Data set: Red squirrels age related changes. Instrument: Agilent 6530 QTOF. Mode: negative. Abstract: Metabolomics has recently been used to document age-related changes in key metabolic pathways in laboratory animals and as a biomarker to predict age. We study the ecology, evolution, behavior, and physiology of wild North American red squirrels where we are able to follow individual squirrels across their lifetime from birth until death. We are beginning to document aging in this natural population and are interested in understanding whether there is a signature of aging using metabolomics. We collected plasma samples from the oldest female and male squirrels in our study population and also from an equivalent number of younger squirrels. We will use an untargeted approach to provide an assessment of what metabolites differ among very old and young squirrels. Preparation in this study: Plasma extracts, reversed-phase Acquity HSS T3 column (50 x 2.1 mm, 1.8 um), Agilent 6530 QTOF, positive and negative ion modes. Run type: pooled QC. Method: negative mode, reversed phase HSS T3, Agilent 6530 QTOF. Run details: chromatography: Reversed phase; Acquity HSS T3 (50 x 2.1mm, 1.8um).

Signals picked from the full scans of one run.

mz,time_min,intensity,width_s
848.596,25.99,6.3e3,15
918.578,25.99,1.7e3,16
770.570,25.99,1.4e3,15
944.569,26.00,2.4e3,15
164.920,26.00,1.8e3,7
851.600,26.00,1.3e3,14
209.920,26.00,1.2e3,56
950.610,26.02,3.3e3,6
872.598,26.02,2.7e3,7
686.585,26.02,1.5e3,5
968.569,26.02,1.5e3,9
940.580,26.02,1.4e3,6
348.951,26.03,1.8e3,18
794.563,26.04,1.4e3,6
201.887,26.05,1.7e3,30
207.924,26.06,2.9e3,33
428.187,26.06,1.5e3,25
192.928,26.07,2.3e3,56
162.839,26.07,1.5e3,12
843.650,26.08,2.5e3,18
677.493,26.08,2.1e3,6
847.625,26.08,1.4e3,5
362.946,26.10,3.2e3,31
850.596,26.10,2.9e3,14
866.627,26.10,2.1e3,6
914.602,26.10,1.7e3,5
856.607,26.10,1.3e3,10
660.571,26.11,3.6e3,7
916.581,26.11,3.1e3,15
984.568,26.11,1.6e3,14
828.650,26.11,1.3e3,5
203.972,26.12,2.6e3,35
155.866,26.12,2.1e3,60
670.600,26.12,2.0e3,7
818.630,26.12,1.5e3,6
197.808,26.12,1.5e3,26
847.611,26.13,1.5e3,4
756.549,26.14,6.4e3,7
778.576,26.14,5.1e3,6
242.943,26.15,1.5e3,30
